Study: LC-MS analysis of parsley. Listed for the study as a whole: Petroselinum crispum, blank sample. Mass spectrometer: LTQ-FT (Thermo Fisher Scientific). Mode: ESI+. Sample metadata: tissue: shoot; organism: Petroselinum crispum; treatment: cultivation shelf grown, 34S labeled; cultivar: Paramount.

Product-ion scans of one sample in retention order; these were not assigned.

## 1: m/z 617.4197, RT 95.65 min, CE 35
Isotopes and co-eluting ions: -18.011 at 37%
Ion m/z,rel. int.
599.4946,100.00
431.3525,22.47
581.4495,20.10
598.5327,15.08
559.3624,14.82
377.3399,8.84
575.4143,6.80
499.4435,5.85
299.2253,5.73
235.2632,5.72
287.2609,5.33
391.4455,5.01
365.3228,4.97
221.0499,4.88
225.0352,4.83
525.5102,4.62
285.1720,4.23
311.3146,4.12
364.2790,4.08
409.4661,4.03
425.2010,3.96
524.4490,3.70
563.5811,3.56
275.2206,3.53
233.2087,3.49
329.3425,3.37
209.0826,3.20
445.4404,3.15

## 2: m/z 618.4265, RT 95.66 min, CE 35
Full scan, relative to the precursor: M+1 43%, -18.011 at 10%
Ion m/z,rel. int.
582.4131,100.00
600.4172,83.45
414.2443,32.23
383.3109,31.88
233.1427,31.42
490.3000,28.22
255.2614,26.90
221.1013,21.59
225.2055,20.24
271.1725,16.77
360.3566,16.77
299.2281,15.54
601.5715,15.52
564.4006,14.93
270.1595,14.34
365.2963,13.60
583.5379,13.49
432.3436,13.42
399.3358,13.40
337.2574,13.23
567.5294,13.04
273.2472,12.63
247.2578,12.43
347.3929,12.31
223.0974,12.08
345.1467,11.01
207.1505,10.82
237.1766,10.78

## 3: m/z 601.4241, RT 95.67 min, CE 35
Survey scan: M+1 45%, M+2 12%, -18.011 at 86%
Ion m/z,rel. int.
582.4244,100.00
583.4996,97.02
221.0840,34.86
508.4453,33.62
564.4694,28.27
565.5328,28.12
233.0341,21.41
222.1827,18.95
209.2094,18.90
507.4796,15.75
432.4686,13.77
414.4664,13.49
347.3214,13.38
392.3574,13.20
300.1735,12.74
299.2687,11.14
223.1319,10.80
526.6293,10.77
263.2789,10.11
542.3413,9.92
544.6486,9.72
420.4369,9.59
516.5038,9.56
527.4213,8.83
314.1955,8.29
225.0991,7.97
391.3590,7.87
197.1136,7.81

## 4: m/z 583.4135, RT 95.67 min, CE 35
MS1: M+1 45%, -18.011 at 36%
Ion m/z,rel. int.
565.5366,100.00
491.5378,23.47
564.5670,17.98
221.1589,14.49
509.3507,13.32
375.2056,12.24
547.5724,9.32
233.2053,8.34
357.4302,8.29
415.1127,7.90
301.2177,7.50
523.1043,7.29
345.1196,7.24
287.3386,6.52
397.3608,6.14
525.5968,6.00
349.2734,5.64
265.1968,5.55
223.1664,5.46
411.4762,5.42
180.9803,4.90
235.2296,4.90
351.3187,4.84
427.4867,4.83
283.1653,4.65
247.2173,4.61
403.2728,4.57
309.2588,4.56

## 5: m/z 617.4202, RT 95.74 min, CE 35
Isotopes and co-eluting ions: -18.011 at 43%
Ion m/z,rel. int.
599.5009,100.00
431.5121,17.48
581.5352,14.61
598.4698,11.41
559.7112,10.19
525.4426,6.56
225.1108,5.87
221.1306,5.80
299.2692,5.31
311.1854,4.94
541.4916,4.92
377.3758,4.90
559.0541,4.37
263.2215,4.28
409.2823,4.21
235.2934,4.20
181.0702,3.91
570.7766,3.82
391.3052,3.76
313.3600,3.56
499.4811,3.47
523.3755,3.40
343.3535,3.34
317.2194,3.25
363.2990,3.20
373.3232,3.10
524.4854,3.08
365.2952,3.07

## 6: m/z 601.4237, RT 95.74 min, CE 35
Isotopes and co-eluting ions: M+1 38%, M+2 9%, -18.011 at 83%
Ion m/z,rel. int.
583.5207,100.00
582.4594,92.92
221.0913,26.68
508.4495,23.06
564.5555,20.41
565.5015,19.13
507.7797,14.34
225.1059,12.78
233.1909,10.31
432.4724,10.21
209.1390,9.94
311.2159,9.30
300.2664,9.01
222.0530,8.80
509.5217,8.37
431.5032,7.86
392.4741,7.82
359.3168,7.35
263.2729,7.34
491.5846,7.13
203.0089,6.95
273.1270,6.59
377.3203,6.58
183.0750,6.37
248.1241,6.34
415.3547,6.32
527.4448,6.31
420.3803,6.30

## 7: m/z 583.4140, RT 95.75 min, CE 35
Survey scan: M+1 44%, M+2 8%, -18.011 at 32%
Ion m/z,rel. int.
565.5082,100.00
491.4525,19.59
547.5152,9.08
564.4326,8.86
375.3419,8.42
221.2394,7.18
209.0953,6.91
357.2028,6.20
509.4645,5.99
397.3695,5.43
349.3033,5.27
283.2273,5.19
343.2769,5.15
233.2590,5.07
361.4195,4.73
409.4455,4.66
299.1682,4.59
187.1544,4.47
425.5110,4.26
247.2924,4.03
379.3141,3.94
251.2239,3.85
287.2693,3.54
317.1841,3.52
333.3483,3.52
525.3447,3.45
237.1070,3.43
207.1848,3.41

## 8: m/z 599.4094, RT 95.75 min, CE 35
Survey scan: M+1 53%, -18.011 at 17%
Ion m/z,rel. int.
581.5547,100.00
507.4536,48.75
221.1624,46.85
580.9219,39.50
431.4556,22.52
563.5134,19.38
377.3079,17.74
541.5611,16.91
391.2730,14.54
299.2708,13.81
419.3576,12.40
233.2369,12.35
543.4522,12.07
525.5100,10.96
209.0750,10.65
373.4418,10.27
387.3740,9.84
365.3940,9.79
287.2953,9.57
207.1960,9.53
523.4653,9.43
263.1904,9.09
311.3127,8.75
181.1183,7.78
417.2872,7.57
203.1647,7.11
347.3359,6.93
195.1299,6.86

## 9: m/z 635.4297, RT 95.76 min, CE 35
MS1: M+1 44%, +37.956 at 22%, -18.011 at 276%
Ion m/z,rel. int.
617.4758,100.00
616.5275,54.54
575.4481,17.08
576.4119,14.71
599.5666,11.27
491.3499,10.01
589.3065,9.73
574.3690,9.22
618.3828,9.00
301.1920,8.72
303.0050,8.23
598.5743,8.03
545.7599,7.76
289.3276,7.41
489.4918,7.19
591.4011,6.68
393.2849,6.51
385.3595,6.41
467.4933,6.12
461.1831,5.90
603.4050,5.86
221.1213,5.83
391.3031,5.71
437.0392,5.59
389.3143,5.49
493.4304,5.48
606.4935,5.46
477.4695,5.45

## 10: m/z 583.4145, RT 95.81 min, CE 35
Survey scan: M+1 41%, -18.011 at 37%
Ion m/z,rel. int.
565.4818,100.00
491.5287,29.27
564.5322,16.09
547.5447,14.89
221.0405,13.21
375.3703,12.35
357.2130,9.59
525.5346,8.47
343.2767,7.32
345.3387,7.24
483.5165,5.98
397.2212,5.69
361.3704,5.67
251.0981,5.32
233.0269,5.31
509.5378,5.30
341.2806,5.27
503.3593,5.13
411.3024,5.06
331.2676,5.02
223.2150,4.90
403.4707,4.87
283.2402,4.80
225.1319,4.77
384.9690,4.77
208.9472,4.67
425.4945,4.51
285.3176,4.46

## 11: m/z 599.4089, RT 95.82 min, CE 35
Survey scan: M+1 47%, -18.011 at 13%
Ion m/z,rel. int.
581.5046,100.00
507.5350,51.17
221.1481,39.23
580.8417,21.80
563.4857,19.18
431.3362,17.76
233.2215,14.43
541.4004,12.71
299.2326,12.34
391.2669,11.45
419.4177,10.47
387.3608,9.86
377.3378,9.67
417.3676,9.11
413.3564,8.28
515.4399,8.28
247.2740,8.21
273.3166,7.97
313.2793,7.97
287.3538,7.42
373.3907,7.02
351.2355,6.89
209.1058,6.85
194.9041,6.71
311.3496,6.70
379.3958,6.67
249.2057,6.45
197.1693,6.41

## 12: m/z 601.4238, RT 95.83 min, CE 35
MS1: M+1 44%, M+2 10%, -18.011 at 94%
Ion m/z,rel. int.
583.4384,100.00
584.5588,52.34
565.5566,17.31
509.4774,16.20
221.1555,9.00
415.4036,8.78
543.4680,6.90
527.8102,6.83
361.3075,6.60
223.0934,6.47
301.2341,5.90
286.3244,5.87
542.8390,5.52
293.2817,5.22
375.3304,5.16
357.8237,4.93
510.5164,4.89
491.5286,4.72
225.1929,4.64
379.4146,4.63
394.4637,4.35
222.1322,4.27
253.0948,4.25
300.2224,4.23
371.2628,4.19
289.2412,4.15
249.2506,3.99
231.1799,3.98

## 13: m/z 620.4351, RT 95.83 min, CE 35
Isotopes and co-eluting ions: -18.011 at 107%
Ion m/z,rel. int.
583.3869,100.00
601.4360,91.11
602.5195,30.00
568.5041,23.05
221.1928,21.75
384.4377,19.89
233.1704,18.08
415.3451,17.27
561.5261,17.19
491.4914,17.04
256.2717,16.98
365.4532,15.84
300.2448,15.50
255.1953,15.42
225.2001,14.92
234.1339,14.92
275.2729,14.71
209.0828,13.71
584.6032,13.60
222.1541,12.85
270.2072,12.18
338.2288,12.15
271.2418,11.61
565.5483,11.60
348.3668,11.18
211.1786,10.78
224.1982,10.30
287.2900,10.02

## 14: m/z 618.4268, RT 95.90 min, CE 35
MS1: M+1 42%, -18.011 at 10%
Ion m/z,rel. int.
582.4890,100.00
599.5289,92.53
600.4675,70.65
233.1588,31.76
431.4241,25.76
221.1386,22.38
225.1073,20.69
383.2468,20.13
255.1835,19.31
414.4067,17.42
490.2077,14.03
429.3638,13.13
237.1846,12.56
365.3382,12.49
223.2254,12.24
273.2416,12.21
181.0827,12.14
567.3840,11.91
271.1002,11.73
275.2751,10.88
321.9836,10.56
377.3868,10.14
559.4926,9.67
207.1879,9.41
209.1451,9.09
235.0531,9.06
401.3885,9.06
211.0912,9.03

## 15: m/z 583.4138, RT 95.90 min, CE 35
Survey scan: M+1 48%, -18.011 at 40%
Ion m/z,rel. int.
565.4724,100.00
566.5012,70.85
491.4542,30.20
221.1858,18.16
547.4455,15.04
403.4492,10.89
509.3564,9.78
397.2723,9.53
343.3983,9.07
492.4747,8.85
287.2116,8.63
548.4501,8.34
507.4936,7.95
425.3344,7.91
375.2681,7.54
525.4321,7.19
527.6907,6.87
357.3959,6.85
275.2700,6.73
510.6799,6.32
301.3420,6.24
283.1572,5.83
319.3019,5.76
415.3994,5.69
259.2340,5.64
241.2839,5.55
223.1796,5.47
503.2451,5.47

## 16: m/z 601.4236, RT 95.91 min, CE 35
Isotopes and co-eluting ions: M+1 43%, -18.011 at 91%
Ion m/z,rel. int.
583.4716,100.00
584.4618,49.88
565.4433,16.09
221.1704,13.32
225.1597,10.57
543.6422,10.28
362.4080,9.67
209.1698,9.36
375.4111,9.33
403.3582,7.49
509.5324,7.29
541.5209,7.26
415.3046,6.87
566.5356,6.37
301.3553,6.34
223.2661,5.80
483.4533,5.55
189.1082,5.37
265.2703,5.27
361.2820,5.27
275.2804,5.25
181.0635,5.00
197.2098,4.95
305.1879,4.90
508.6572,4.80
261.1171,4.77
393.3647,4.48
501.4797,4.40

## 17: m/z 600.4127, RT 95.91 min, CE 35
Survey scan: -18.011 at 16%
Ion m/z,rel. int.
581.4740,100.00
221.0534,48.29
582.4753,44.34
507.4330,40.01
563.5350,26.68
431.4133,15.75
233.0765,15.47
391.3688,15.20
419.3127,15.05
377.2810,13.34
508.3922,12.98
564.4838,10.45
379.2607,10.25
525.5067,9.83
541.5694,9.14
311.2372,9.04
365.2476,8.67
277.2029,8.65
387.3107,8.48
259.2176,8.45
247.2253,8.44
287.3347,8.10
299.2884,7.93
543.4415,7.50
225.2155,7.12
341.2311,7.05
261.3071,6.99
209.1780,6.92

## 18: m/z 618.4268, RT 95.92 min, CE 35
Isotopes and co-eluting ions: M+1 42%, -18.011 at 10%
Ion m/z,rel. int.
583.4932,100.00
601.4649,88.82
491.5014,34.08
561.4131,30.13
602.5623,24.73
232.9043,18.97
415.4171,17.92
221.2199,17.32
225.0926,16.67
568.3542,16.42
299.1737,15.04
384.3234,14.69
565.4090,14.55
550.5322,13.48
366.3184,13.21
584.5021,12.62
286.3099,12.34
274.2188,12.24
284.2740,11.68
256.2282,11.52
291.2823,11.08
336.3199,10.93
262.2195,10.78
270.1948,10.67
267.0792,10.63
365.2964,10.61
237.1228,10.57
364.2053,10.49

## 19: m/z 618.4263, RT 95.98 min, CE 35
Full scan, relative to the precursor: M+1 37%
Ion m/z,rel. int.
599.5092,100.00
600.4882,67.24
582.5275,65.19
431.3644,23.58
221.2456,20.61
414.4500,18.46
225.2430,18.36
581.5733,18.21
383.3099,15.52
233.1606,13.88
490.3824,12.79
255.2285,12.46
285.2172,11.98
360.3033,11.34
223.1824,11.32
525.3671,10.74
209.1706,10.72
401.3622,10.55
247.2120,10.36
235.1708,9.69
337.2876,9.63
197.1514,9.56
287.3259,9.52
365.3007,9.41
373.1918,9.19
567.5196,8.94
432.3712,8.84
311.3062,8.73

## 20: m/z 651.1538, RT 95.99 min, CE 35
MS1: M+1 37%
Ion m/z,rel. int.
271.0925,100.00
519.2049,51.12
433.1998,5.21
633.4753,5.18
565.0753,4.59
475.1850,3.38
632.6484,2.77
591.4477,1.24
501.2401,1.21
607.3391,1.07

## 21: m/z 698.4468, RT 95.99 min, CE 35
Ion m/z,rel. int.
501.5250,100.00
679.8086,75.44
680.5441,60.79
644.8419,30.35
307.2736,26.25
639.7027,26.03
389.4813,25.76
387.4689,23.58
569.5858,23.07
594.5375,22.40
681.6169,22.14
665.8581,21.13
394.3917,20.74
241.0795,18.81
585.0089,18.51
637.6269,17.98
645.5052,17.61
530.1775,16.81
425.7881,15.94
561.2952,15.81
470.4448,14.94
483.4005,14.50
666.7510,14.45
575.5849,14.34
519.4912,14.22
663.8759,12.65
497.5066,12.42
513.6247,12.06

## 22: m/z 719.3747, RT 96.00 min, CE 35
Ion m/z,rel. int.
519.3843,100.00
700.4880,68.65
701.5439,59.38
441.2254,51.46
584.5483,29.93
645.5048,29.64
507.2390,26.83
547.2493,21.15
349.4014,17.74
489.3778,17.66
490.9410,14.78
661.4468,13.48
583.8342,12.27
492.5373,12.05
518.6515,10.78
561.2800,10.20
297.2302,10.16
469.2689,10.03
573.2401,9.74
674.7209,9.60
407.1307,9.41
321.3151,9.05
511.9944,8.28
682.6246,8.18
621.2287,8.17
351.2173,8.06
703.5562,8.05
683.5502,7.95

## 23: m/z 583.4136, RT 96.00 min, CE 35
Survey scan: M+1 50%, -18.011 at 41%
Ion m/z,rel. int.
565.5420,100.00
566.5043,63.28
491.5455,34.84
221.2571,13.50
509.4449,12.93
403.3974,12.31
547.4184,11.04
343.2141,10.05
225.1278,9.78
492.5045,8.60
233.2234,8.31
247.2807,7.93
293.3412,7.81
375.2532,7.50
357.3144,7.28
286.7491,6.81
528.6500,6.61
261.0964,6.57
397.3847,6.36
527.4697,6.15
365.2181,5.87
553.2691,5.87
345.4097,5.58
346.7936,5.56
438.5016,5.52
209.2262,5.35
469.3261,5.34
411.3276,5.19

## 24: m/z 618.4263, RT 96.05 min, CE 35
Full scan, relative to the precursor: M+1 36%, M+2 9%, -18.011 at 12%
Ion m/z,rel. int.
599.4598,100.00
582.4890,53.76
600.5248,50.20
431.3158,26.32
581.7042,24.23
221.2092,19.78
225.1545,15.09
490.4777,14.12
414.3185,13.17
255.1934,12.29
223.2670,11.94
233.1685,11.88
363.3961,10.85
299.3353,10.78
377.3257,10.30
383.4053,10.17
209.1568,9.66
337.3085,9.65
564.4388,9.55
364.4144,8.69
181.0658,8.64
287.2296,7.95
391.3221,7.43
263.2161,7.29
365.4420,7.27
399.4681,7.12
273.2427,7.08
567.4145,7.03

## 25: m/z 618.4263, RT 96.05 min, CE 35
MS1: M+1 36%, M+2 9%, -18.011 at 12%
Ion m/z,rel. int.
600.4562,100.00
582.4233,89.75
490.2792,35.82
414.4695,30.25
221.0880,23.12
225.1892,22.94
383.4459,21.13
233.1272,18.54
255.1338,18.07
432.3798,17.30
601.4293,16.88
583.5131,16.49
299.3190,16.14
365.3577,15.87
567.5365,13.54
247.3013,12.24
287.1952,10.97
211.1102,10.75
223.1892,10.49
237.1767,10.39
209.1608,10.10
271.3239,9.81
270.2421,9.67
476.3338,9.66
313.3492,9.25
401.4874,9.04
275.2726,9.00
361.4307,9.00

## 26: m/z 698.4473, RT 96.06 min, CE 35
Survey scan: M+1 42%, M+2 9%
Ion m/z,rel. int.
501.4093,100.00
680.5511,76.46
645.4724,47.00
609.4592,34.30
526.3803,32.06
435.4992,23.41
311.2733,20.04
600.2766,19.51
648.7975,19.42
441.2220,18.64
566.0754,17.57
519.1492,17.09
568.2731,16.10
366.1857,15.82
529.6417,15.14
507.4048,14.25
663.3489,14.07
538.5388,13.77
679.6137,13.77
424.3580,13.56
381.2319,13.44
412.4803,13.42
653.1329,13.24
286.1193,13.10
543.7600,12.41
683.6417,12.32
409.2227,12.30
466.2698,12.24

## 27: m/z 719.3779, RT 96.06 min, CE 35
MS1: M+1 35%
Ion m/z,rel. int.
519.5250,100.00
700.5536,83.98
441.4038,58.25
584.5000,52.83
701.5007,38.72
535.2370,37.99
491.3644,28.88
657.5054,23.22
691.7717,22.78
545.5782,22.38
583.6295,21.44
658.6148,19.98
573.2921,15.58
547.5099,14.66
626.4243,14.43
619.6093,13.73
582.6066,12.61
407.2800,12.43
668.9113,12.30
440.4603,11.58
469.1880,11.53
484.5319,10.96
328.1893,10.95
682.4410,10.22
546.5483,10.11
634.4688,9.97
419.2563,9.89
492.5822,9.59

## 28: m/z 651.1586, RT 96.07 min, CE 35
Ion m/z,rel. int.
271.0898,100.00
519.1773,64.01
565.2266,7.76
433.2086,5.90
633.5052,5.49
632.5469,4.06
475.3269,3.38
403.2663,2.75
605.1277,1.28
501.2220,1.24
615.4769,1.03

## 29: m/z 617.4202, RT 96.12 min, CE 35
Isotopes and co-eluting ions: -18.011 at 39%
Ion m/z,rel. int.
599.4948,100.00
598.6332,24.48
431.3926,20.83
559.6201,10.77
581.6445,10.66
221.1153,9.44
391.4073,6.76
580.8726,6.65
377.3428,6.59
209.0636,6.47
523.4911,5.46
263.0549,5.42
389.2645,4.77
299.1920,4.58
275.2140,4.16
524.4573,3.96
364.2767,3.96
365.4055,3.68
273.3194,3.51
541.5734,3.33
558.8110,3.31
277.1635,3.30
223.1212,3.29
287.3562,3.29
313.2564,3.23
331.2357,3.20
413.4454,3.15
181.1718,3.02

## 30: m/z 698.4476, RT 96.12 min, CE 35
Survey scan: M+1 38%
Ion m/z,rel. int.
501.4065,100.00
680.5081,62.60
679.6349,48.12
515.3654,29.32
666.2853,21.68
655.2214,21.30
639.5495,19.24
652.1197,17.90
404.4904,17.85
412.1472,15.58
425.2838,14.59
530.4295,14.54
570.9257,14.48
645.4454,14.48
401.2863,14.23
637.7418,13.82
485.8862,12.59
661.9172,12.42
681.5614,12.36
648.6434,12.24
483.5877,11.68
539.4714,11.47
670.5209,11.30
598.7228,11.26
575.3371,11.21
642.8326,11.05
557.7123,10.32
518.7045,9.89

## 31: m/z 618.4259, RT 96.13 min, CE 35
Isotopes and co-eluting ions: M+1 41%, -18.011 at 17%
Ion m/z,rel. int.
600.4354,100.00
582.4297,68.95
601.4069,27.59
490.3717,22.29
432.4082,19.23
233.0520,17.55
383.3734,17.30
221.0475,15.26
414.3752,14.53
583.3923,12.68
564.5537,12.05
287.2623,11.69
567.5959,10.99
225.2443,9.99
209.1899,9.63
181.1072,9.49
365.2972,8.65
360.3527,8.54
361.4004,8.47
273.1589,8.24
265.2715,8.00
285.1059,7.95
549.3828,7.84
399.2489,7.59
271.1447,7.57
223.2792,7.30
269.2943,7.20
310.9673,7.18

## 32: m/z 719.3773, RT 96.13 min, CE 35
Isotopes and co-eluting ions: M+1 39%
Ion m/z,rel. int.
700.5305,100.00
441.2155,81.35
519.3610,56.20
584.4811,47.02
701.3440,45.09
583.6378,37.13
664.2509,36.60
683.0460,31.54
389.9401,25.07
491.4143,23.68
675.2757,22.95
660.8377,22.74
535.1778,15.67
563.3217,15.65
392.3524,14.69
659.5380,14.47
271.2567,14.18
702.7596,14.09
440.1683,14.03
504.8163,13.55
658.6213,12.05
442.2822,11.99
621.3323,11.97
635.6296,11.85
338.7681,11.30
492.5583,11.29
520.9282,10.91
606.7529,10.84

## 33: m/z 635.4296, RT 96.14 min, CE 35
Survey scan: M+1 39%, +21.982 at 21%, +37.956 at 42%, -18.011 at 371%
Ion m/z,rel. int.
617.4605,100.00
616.6160,62.70
575.3813,36.16
599.4919,13.46
598.5116,13.12
463.4675,8.58
547.5940,8.54
445.3083,8.37
388.2471,8.26
403.3847,8.18
441.2966,7.32
181.0592,7.17
560.8021,7.12
385.2784,7.03
299.1761,6.47
618.4759,6.27
345.2660,6.09
422.8458,6.03
267.1829,5.96
577.4329,5.84
563.5468,5.62
491.7460,5.62
544.9789,5.59
315.3893,5.48
407.1879,5.48
325.1535,5.28
498.3973,5.26
535.6033,5.16

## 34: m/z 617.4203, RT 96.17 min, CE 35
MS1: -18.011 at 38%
Ion m/z,rel. int.
599.5174,100.00
431.4295,23.74
598.4844,20.24
581.3416,16.72
559.6461,13.35
221.2277,9.69
391.0452,7.10
209.1873,6.95
225.2504,6.62
499.5197,6.19
299.3615,5.96
557.5235,5.48
541.5309,5.32
389.4236,5.05
311.3096,4.59
363.3536,4.37
275.3273,4.33
525.5512,4.22
331.3497,4.18
197.1529,4.16
261.2410,3.92
365.4311,3.83
287.2564,3.76
195.0778,3.73
481.4058,3.71
233.1989,3.70
339.1051,3.69
443.3363,3.61

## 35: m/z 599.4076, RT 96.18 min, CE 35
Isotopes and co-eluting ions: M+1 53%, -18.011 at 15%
Ion m/z,rel. int.
581.5434,100.00
507.4044,52.20
580.5118,27.64
221.1885,25.56
563.4366,22.45
391.2640,19.92
365.3254,15.27
541.3931,11.91
431.3133,10.78
377.3867,9.06
543.5192,8.36
233.2118,8.25
515.3380,7.90
299.1475,7.90
237.2517,7.89
427.4659,7.77
523.4398,7.75
259.1957,7.68
263.1755,7.35
419.3680,7.18
525.5234,6.96
499.5069,6.83
387.3063,6.68
311.2874,6.54
373.2902,6.52
429.2729,6.45
443.5026,6.41
287.2805,6.24

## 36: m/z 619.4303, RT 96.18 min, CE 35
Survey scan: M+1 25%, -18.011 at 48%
Ion m/z,rel. int.
600.4591,100.00
582.3907,48.73
601.4718,25.39
221.0286,14.32
432.3314,14.10
583.5303,13.43
490.4988,12.55
383.3467,11.46
567.4741,9.89
237.1696,9.58
225.0631,8.95
365.3578,8.92
255.2207,8.69
414.3485,8.42
233.2483,7.53
299.3454,7.45
457.4574,7.17
347.2566,7.02
197.2378,6.84
549.3975,6.68
181.2119,6.29
307.2669,6.29
489.8094,5.96
429.3266,5.87
359.4046,5.83
285.3107,5.70
261.1999,5.67
476.5392,5.65

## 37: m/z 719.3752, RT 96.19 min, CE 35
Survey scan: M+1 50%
Ion m/z,rel. int.
441.2773,100.00
701.5417,58.59
519.4977,32.01
442.3549,27.29
702.5274,23.68
535.4527,20.08
549.2872,13.48
619.5369,12.05
659.7201,11.18
674.2068,10.60
469.3975,9.75
532.5942,9.55
481.3770,9.50
520.5475,9.48
557.4655,9.12
657.6782,9.05
507.3370,8.42
661.6606,8.29
536.4709,8.14
335.3326,7.38
408.2464,7.04
597.1530,6.79
585.4708,6.26
445.2873,6.16
422.8340,6.10
293.2619,6.00
658.4751,5.89
447.4733,5.68

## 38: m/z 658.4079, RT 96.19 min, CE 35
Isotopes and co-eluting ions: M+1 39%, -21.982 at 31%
Ion m/z,rel. int.
599.4828,100.00
600.5505,60.35
640.5262,35.42
565.5292,26.25
639.4987,17.68
551.4197,15.70
566.6572,12.21
493.4799,9.57
517.3151,7.67
552.5147,7.40
507.4903,6.91
581.4636,6.40
459.3661,4.62
582.4617,3.89
508.4695,2.36
415.3557,2.23
559.4356,1.89
547.5073,1.70
456.9527,1.56
556.6246,1.56
625.4821,1.55
426.4733,1.51
460.3329,1.38
545.7625,1.33
351.1689,1.33
583.4398,1.28
401.3073,1.24
541.3668,1.23

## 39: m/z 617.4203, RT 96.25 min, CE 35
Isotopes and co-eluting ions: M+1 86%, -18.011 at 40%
Ion m/z,rel. int.
599.4695,100.00
431.3431,21.40
598.4822,19.06
559.5275,12.57
581.5282,11.36
377.4236,8.25
221.2243,7.48
225.1921,6.05
525.4714,5.52
524.4659,5.07
287.2879,4.93
263.1809,4.61
299.3698,4.51
391.0429,4.38
364.2499,4.37
365.2823,4.17
235.0566,3.96
289.0201,3.87
209.1031,3.84
275.3425,3.80
445.3675,3.67
443.4331,3.55
249.1822,3.35
339.2827,3.35
233.2107,3.33
331.3297,3.08
523.5156,3.02
575.4822,2.98

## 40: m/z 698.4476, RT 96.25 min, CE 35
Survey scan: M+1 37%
Ion m/z,rel. int.
501.3377,100.00
681.1548,90.77
645.6235,34.62
502.4451,32.18
573.5069,30.71
681.8083,27.05
663.3897,25.56
652.6588,16.20
587.5834,15.56
646.5185,14.71
483.4482,12.43
653.6098,12.38
249.3157,12.22
515.2336,11.00
527.3632,10.64
389.4605,10.58
373.4048,10.14
533.3821,9.39
479.4300,9.06
597.5314,8.87
430.2944,8.73
481.3608,8.47
509.3067,8.46
546.9607,8.45
549.2954,8.45
453.3729,8.11
537.6364,7.93
277.2141,7.89

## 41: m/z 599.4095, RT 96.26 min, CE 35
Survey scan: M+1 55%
Ion m/z,rel. int.
581.6702,100.00
507.4183,89.89
580.9462,73.44
221.1254,49.00
563.3680,33.86
391.3488,26.29
233.0702,21.96
431.2807,21.63
541.3370,16.11
419.2300,15.75
543.4525,15.48
525.3994,15.27
237.1317,14.06
377.4079,14.00
211.1020,11.73
413.3623,11.49
387.4614,11.36
527.4969,11.20
223.2515,11.00
539.2172,10.78
209.1715,10.61
287.2989,10.57
313.2402,10.49
299.2289,10.45
263.1797,9.93
499.5206,9.77
427.3484,9.42
353.3287,9.31

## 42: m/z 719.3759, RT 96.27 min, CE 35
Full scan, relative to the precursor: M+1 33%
Ion m/z,rel. int.
441.2524,100.00
442.2783,30.76
519.4545,29.57
535.3495,28.78
701.5831,22.69
661.5687,14.82
659.6127,12.19
702.8973,9.33
507.2859,6.82
683.6060,6.65
520.5209,6.62
459.3475,6.60
469.3125,6.47
536.3027,6.21
702.2932,5.95
395.3354,5.24
673.5955,5.06
550.3762,4.99
379.1718,4.64
645.2128,4.10
450.5087,4.08
530.1933,4.04
405.4217,4.01
389.8360,3.94
551.5229,3.92
660.6805,3.85
691.5662,3.85
599.2170,3.84

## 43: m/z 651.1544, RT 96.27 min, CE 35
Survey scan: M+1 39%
Ion m/z,rel. int.
271.0839,100.00
519.2541,56.30
565.1341,5.91
633.2758,5.19
632.4233,4.40
433.2338,4.34
475.0771,2.05
313.1579,1.57
403.2745,1.43
591.4039,1.30
501.2007,1.27
605.4968,1.25

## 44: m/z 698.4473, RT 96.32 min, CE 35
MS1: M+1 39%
Ion m/z,rel. int.
681.5305,100.00
501.4845,93.70
680.6507,55.13
645.4838,43.65
573.4814,31.69
662.6628,29.47
502.4589,26.93
587.6509,26.61
483.8932,23.16
495.0654,21.96
630.1793,21.63
641.8441,20.15
646.5291,18.62
431.4467,16.96
519.5999,16.55
656.6498,15.94
476.9482,15.53
517.2859,15.03
625.6215,13.82
527.4968,13.67
525.3597,13.31
583.1783,12.68
397.3033,12.17
255.2182,11.93
512.8456,11.17
305.2509,11.10
653.7095,10.92
664.6240,10.61

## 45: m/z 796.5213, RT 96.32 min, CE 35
Ion m/z,rel. int.
778.6892,100.00
737.3205,73.11
491.4144,65.93
752.4723,51.74
738.7409,46.68
511.4751,45.99
463.5260,45.33
611.8315,37.63
737.9371,32.28
711.2031,30.51
669.5439,28.91
749.8961,27.72
569.4615,26.72
777.5223,26.53
614.6777,26.02
765.6110,25.00
761.8470,23.83
543.5714,23.43
370.3361,22.46
634.5065,21.62
746.7370,21.11
547.5638,19.84
743.7055,19.42
652.5737,18.20
545.6902,17.87
584.4135,17.53
708.6235,17.44
734.7795,17.16

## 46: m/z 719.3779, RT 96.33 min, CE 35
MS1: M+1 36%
Ion m/z,rel. int.
441.2749,100.00
701.6464,26.27
535.2883,15.54
702.6172,14.23
520.4376,7.60
442.1774,7.54
519.2907,7.36
659.7010,6.24
585.4384,6.08
407.1500,5.64
553.5482,5.12
391.2973,4.71
645.7042,4.36
584.4201,4.30
676.8931,4.24
678.7476,4.18
632.6225,4.16
469.3920,3.95
563.5153,3.36
569.5914,3.34
486.5813,3.33
614.2393,3.25
463.6751,3.10
619.5559,2.88
674.9609,2.83
507.3864,2.67
644.6734,2.62
475.2573,2.61

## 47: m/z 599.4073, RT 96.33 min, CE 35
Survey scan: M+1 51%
Ion m/z,rel. int.
581.5403,100.00
507.4180,59.23
221.1674,37.38
580.7379,28.59
563.4865,21.23
391.4443,17.50
377.3968,14.37
431.3098,12.46
527.5341,11.82
541.3815,11.71
299.2418,10.12
311.2746,9.67
489.4481,9.39
419.3773,9.03
233.2666,8.92
441.3775,8.36
413.4355,8.27
365.3099,7.91
387.3478,7.52
207.2377,7.45
263.2624,6.96
543.4221,6.91
373.3821,6.69
313.2082,6.68
209.1965,6.59
249.2652,6.46
211.1635,6.42
499.5135,6.40

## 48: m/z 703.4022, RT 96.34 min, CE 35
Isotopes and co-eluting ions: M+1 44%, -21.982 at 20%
Ion m/z,rel. int.
425.2112,100.00
519.4299,70.80
491.3296,7.95
685.4741,2.86
541.4636,2.37
453.2086,2.36
503.4365,1.28

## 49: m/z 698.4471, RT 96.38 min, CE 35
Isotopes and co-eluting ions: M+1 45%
Ion m/z,rel. int.
681.4075,100.00
501.2830,87.40
645.5191,37.16
519.4521,34.99
680.4657,30.79
502.4434,26.46
639.2682,18.04
573.4253,17.21
587.6258,17.21
443.1310,13.59
553.4824,12.89
527.5276,12.85
625.2359,12.27
335.2252,11.79
664.1967,10.74
391.4538,9.39
423.3483,9.32
630.4922,9.24
671.2311,8.93
603.5539,8.92
655.5279,8.91
483.4763,8.54
421.3751,8.21
325.2587,7.87
403.1442,7.71
404.6514,7.60
601.4428,7.47
283.1556,7.31

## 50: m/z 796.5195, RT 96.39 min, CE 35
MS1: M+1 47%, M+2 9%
Ion m/z,rel. int.
738.5807,100.00
778.5541,64.16
491.4143,41.20
737.3849,32.55
634.4798,31.70
777.7796,26.84
378.3387,26.11
695.7296,24.13
736.2847,21.63
720.5703,19.48
758.6337,18.98
527.7559,18.11
680.4228,17.72
613.4202,17.43
473.4234,15.70
519.6141,15.58
456.4165,13.49
752.4922,13.40
552.0910,13.17
289.3426,12.92
486.5278,12.79
759.5246,12.50
557.3016,12.23
591.3410,11.77
539.2282,11.58
648.6127,11.27
636.8248,10.98
547.6625,10.87

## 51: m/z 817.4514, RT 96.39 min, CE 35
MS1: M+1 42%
Ion m/z,rel. int.
731.5508,100.00
654.5569,64.06
799.6286,59.77
798.6107,56.84
507.3046,45.63
567.4537,36.67
655.6220,33.08
539.2908,32.37
535.6205,26.88
566.5613,24.87
719.7279,24.63
693.7945,24.07
701.6542,21.02
519.1460,19.01
520.3603,18.98
674.2698,17.85
730.5207,17.05
682.4274,16.33
491.4481,16.02
752.6087,15.82
527.4962,15.28
691.4300,14.31
492.6574,14.12
523.2820,13.37
745.6134,13.13
756.4347,12.94
565.4579,12.79
609.5148,12.73
